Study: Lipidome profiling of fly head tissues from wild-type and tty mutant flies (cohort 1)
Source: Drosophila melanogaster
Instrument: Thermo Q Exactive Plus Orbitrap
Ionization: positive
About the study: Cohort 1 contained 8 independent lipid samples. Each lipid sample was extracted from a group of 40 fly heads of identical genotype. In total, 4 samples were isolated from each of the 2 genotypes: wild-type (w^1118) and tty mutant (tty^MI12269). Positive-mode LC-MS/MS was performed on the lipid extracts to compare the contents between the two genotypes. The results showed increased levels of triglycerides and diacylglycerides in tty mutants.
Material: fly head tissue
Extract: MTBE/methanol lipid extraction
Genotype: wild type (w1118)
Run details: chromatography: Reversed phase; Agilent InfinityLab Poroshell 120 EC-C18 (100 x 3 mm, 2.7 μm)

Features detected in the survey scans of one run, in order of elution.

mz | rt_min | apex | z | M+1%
533.858 | 12.76 | 1.3e5 | - | -
535.300 | 12.76 | 1.3e5 | - | -
842.575 | 12.76 | 1.3e5 | 1 | 56
652.449 | 12.76 | 1.1e5 | - | -
638.433 | 12.76 | 1.0e5 | - | -
551.295 | 12.76 | 9.9e4 | - | -
791.627 | 12.76 | 9.6e4 | - | -
714.551 | 12.76 | 8.5e4 | - | -
657.495 | 12.76 | 6.8e4 | - | -
514.447 | 12.76 | 5.5e4 | - | -
771.514 | 12.77 | 3.3e5 | - | -
528.462 | 12.77 | 3.1e5 | - | -
800.543 | 12.77 | 2.0e5 | - | -
802.444 | 12.77 | 1.3e5 | - | -
893.594 | 12.77 | 9.7e4 | - | -
813.543 | 12.77 | 9.3e4 | - | -
820.454 | 12.77 | 8.5e4 | - | -
724.520 | 12.77 | 7.3e4 | - | -
336.326 | 12.77 | 4.9e4 | - | -
565.519 | 12.78 | 1.6e5 | 1 | 43
892.982 | 12.78 | 1.0e5 | - | -
760.548 | 12.78 | 9.3e4 | - | -
1065.705 | 12.78 | 8.6e4 | - | -
589.948 | 12.78 | 8.2e4 | - | -
702.552 | 12.79 | 4.8e5 | - | -
551.329 | 12.79 | 2.1e5 | 1 | 36
533.356 | 12.79 | 1.8e5 | - | -
533.884 | 12.79 | 1.4e5 | - | -
744.543 | 12.79 | 1.1e5 | - | -
374.399 | 12.79 | 1.1e5 | - | -
570.509 | 12.79 | 9.9e4 | - | -
368.235 | 12.79 | 8.8e4 | - | -
621.974 | 12.79 | 8.4e4 | - | -
729.024 | 12.79 | 8.4e4 | - | -
649.901 | 12.79 | 5.6e4 | - | -
737.935 | 12.79 | 5.6e4 | - | -
571.441 | 12.80 | 5.7e4 | - | -
568.355 | 12.81 | 1.1e5 | - | -
1066.708 | 12.81 | 7.2e4 | - | -
339.362 | 12.81 | 6.2e4 | - | -
571.472 | 12.81 | 5.6e4 | - | -
703.555 | 12.81 | 1.8e5 | - | -
833.573 | 12.81 | 1.4e5 | - | -
684.541 | 12.81 | 1.3e5 | - | -
758.949 | 12.81 | 8.3e4 | - | -
731.161 | 12.81 | 7.7e4 | - | -
734.550 | 12.82 | 4.8e5 | 1 | 17
734.472 | 12.82 | 2.5e5 | 1 | 64
734.577 | 12.82 | 2.3e5 | - | -
526.410 | 12.82 | 1.2e5 | - | -
524.431 | 12.82 | 1.2e5 | - | -
763.596 | 12.82 | 1.1e5 | - | -
832.661 | 12.82 | 1.1e5 | - | -
769.568 | 12.82 | 8.4e4 | - | -
601.490 | 12.82 | 6.4e4 | - | -
878.620 | 12.83 | 4.7e5 | - | -
398.399 | 12.83 | 9.2e4 | - | -
675.559 | 12.83 | 9.0e4 | - | -
396.334 | 12.83 | 8.7e4 | - | -
818.646 | 12.83 | 8.6e4 | - | -
721.548 | 12.83 | 7.6e4 | - | -
684.457 | 12.84 | 5.6e5 | - | -
521.456 | 12.84 | 2.9e5 | - | -
729.913 | 12.84 | 1.3e5 | 1 | 50
758.449 | 12.84 | 1.2e5 | - | -
646.518 | 12.84 | 7.6e4 | - | -
866.554 | 12.84 | 7.2e4 | - | -
828.575 | 12.85 | 4.9e5 | 1 | 73
741.528 | 12.85 | 2.1e5 | - | -
512.431 | 12.85 | 1.7e5 | - | -
506.390 | 12.85 | 1.4e5 | - | -
663.507 | 12.85 | 1.1e5 | - | -
765.536 | 12.85 | 8.5e4 | - | -
737.513 | 12.85 | 6.1e4 | - | -
306.264 | 12.85 | 5.5e4 | - | -
354.285 | 12.85 | 5.0e4 | - | -
817.642 | 12.86 | 1.3e5 | - | -
847.568 | 12.86 | 9.4e4 | - | -
869.594 | 12.86 | 7.8e4 | - | -
502.438 | 12.87 | 4.7e5 | 1 | 19
685.460 | 12.87 | 2.7e5 | - | -
879.623 | 12.87 | 2.5e5 | - | -
674.557 | 12.87 | 1.7e5 | - | -
685.551 | 12.87 | 1.7e5 | - | -
484.408 | 12.87 | 1.6e5 | - | -
522.460 | 12.87 | 1.3e5 | - | -
718.414 | 12.87 | 1.3e5 | - | -
587.540 | 12.87 | 1.1e5 | - | -
529.466 | 12.87 | 9.6e4 | - | -
861.595 | 12.87 | 8.7e4 | - | -
301.141 | 12.87 | 7.2e4 | - | -
340.349 | 12.87 | 7.0e4 | - | -
400.379 | 12.87 | 6.7e4 | - | -
886.550 | 12.87 | 3.1e5 | 1 | 48
831.658 | 12.87 | 2.2e5 | - | -
420.269 | 12.87 | 1.2e5 | - | -
804.541 | 12.87 | 1.2e5 | - | -
428.356 | 12.87 | 1.0e5 | - | -
429.373 | 12.87 | 6.5e4 | - | -
743.540 | 12.88 | 5.0e5 | - | -
768.494 | 12.88 | 2.4e5 | - | -
700.403 | 12.88 | 1.8e5 | 2 | 80
868.591 | 12.88 | 1.8e5 | - | -
812.531 | 12.88 | 1.3e5 | - | -
641.904 | 12.88 | 1.2e5 | 2 | 67
735.581 | 12.88 | 1.2e5 | - | -
379.393 | 12.88 | 8.4e4 | - | -
505.386 | 12.89 | 3.3e5 | - | -
742.030 | 12.89 | 2.7e5 | - | -
572.489 | 12.89 | 2.0e5 | - | -
556.448 | 12.89 | 1.4e5 | - | -
412.415 | 12.89 | 1.4e5 | - | -
591.535 | 12.89 | 1.3e5 | 1 | 51
591.947 | 12.89 | 1.1e5 | - | -
830.580 | 12.89 | 1.0e5 | - | -
416.446 | 12.89 | 9.6e4 | - | -
454.389 | 12.89 | 7.8e4 | - | -
536.504 | 12.89 | 7.2e4 | - | -
430.389 | 12.89 | 6.1e4 | - | -
376.342 | 12.89 | 5.6e4 | - | -
802.558 | 12.90 | 3.8e5 | 1 | 48
811.954 | 12.90 | 2.9e5 | 2 | 121
393.372 | 12.90 | 6.1e4 | - | -
650.475 | 12.91 | 2.7e5 | 1 | 47
784.565 | 12.91 | 1.8e5 | - | -
547.458 | 12.91 | 1.3e5 | - | -
800.580 | 12.91 | 1.3e5 | - | -
851.563 | 12.91 | 9.7e4 | - | -
668.619 | 12.91 | 9.4e4 | - | -
413.418 | 12.91 | 7.1e4 | - | -
427.378 | 12.92 | 4.1e5 | 1 | 32
444.405 | 12.92 | 3.3e5 | 1 | 25
453.394 | 12.92 | 2.2e5 | - | -
775.596 | 12.92 | 1.5e5 | - | -
622.505 | 12.92 | 1.2e5 | - | -
431.465 | 12.92 | 1.2e5 | - | -
767.040 | 12.92 | 1.2e5 | - | -
367.336 | 12.92 | 7.1e4 | - | -
711.477 | 12.93 | 4.9e5 | - | -
483.404 | 12.93 | 4.0e5 | - | -
775.548 | 12.93 | 2.5e5 | - | -
906.606 | 12.93 | 1.6e5 | - | -
339.211 | 12.93 | 1.1e5 | - | -
770.560 | 12.93 | 1.1e5 | - | -
638.899 | 12.93 | 9.2e4 | - | -
445.120 | 12.93 | 7.2e4 | - | -
718.582 | 12.93 | 5.4e5 | 1 | 48
793.578 | 12.93 | 5.3e5 | 1 | 28
547.472 | 12.93 | 5.0e5 | 1 | 49
462.147 | 12.93 | 2.1e5 | - | -
528.499 | 12.93 | 1.7e5 | 1 | 43
731.170 | 12.93 | 8.9e4 | - | -
700.492 | 12.94 | 5.1e5 | - | -
699.504 | 12.94 | 9.0e4 | - | -
604.503 | 12.94 | 8.1e4 | - | -
393.409 | 12.94 | 5.6e4 | - | -
687.559 | 12.95 | 1.4e5 | - | -
791.527 | 12.95 | 1.0e5 | - | -
471.405 | 12.95 | 9.8e4 | - | -
650.005 | 12.95 | 6.4e4 | - | -
721.501 | 12.96 | 1.9e5 | - | -
692.502 | 12.96 | 1.6e5 | - | -
444.441 | 12.96 | 1.3e5 | - | -
548.449 | 12.96 | 1.2e5 | - | -
361.184 | 12.96 | 6.5e4 | - | -
547.447 | 12.97 | 1.6e5 | - | -
763.511 | 12.97 | 1.2e5 | - | -
454.397 | 12.97 | 7.8e4 | - | -
649.518 | 12.97 | 6.5e4 | - | -
430.462 | 12.98 | 3.5e5 | - | -
701.496 | 12.98 | 2.5e5 | - | -
704.566 | 12.98 | 2.4e5 | - | -
790.521 | 12.98 | 1.9e5 | - | -
598.468 | 12.98 | 1.8e5 | - | -
777.547 | 12.98 | 1.7e5 | - | -
772.549 | 12.98 | 1.5e5 | 1 | 67
597.464 | 12.98 | 1.2e5 | - | -
621.975 | 12.98 | 8.4e4 | - | -
447.915 | 12.98 | 6.9e4 | - | -
597.488 | 12.99 | 4.3e5 | 1 | 61
750.451 | 12.99 | 2.1e5 | - | -
789.611 | 12.99 | 2.1e5 | 1 | 72
597.454 | 12.99 | 1.3e5 | - | -
757.213 | 12.99 | 9.2e4 | - | -
760.565 | 13.00 | 4.5e5 | - | -
839.628 | 13.00 | 2.6e5 | - | -
657.411 | 13.00 | 1.8e5 | - | -
627.363 | 13.00 | 1.6e5 | - | -
355.357 | 13.00 | 1.0e5 | - | -
469.329 | 13.00 | 1.0e5 | - | -
331.284 | 13.00 | 9.3e4 | - | -
601.461 | 13.00 | 8.4e4 | - | -
307.248 | 13.00 | 8.0e4 | - | -
720.496 | 13.00 | 4.2e5 | - | -
762.508 | 13.00 | 1.8e5 | - | -
547.459 | 13.00 | 1.8e5 | 1 | 47
651.480 | 13.00 | 6.7e4 | - | -
351.362 | 13.00 | 5.0e4 | - | -
552.636 | 13.01 | 4.7e5 | - | -
856.591 | 13.01 | 3.5e5 | - | -
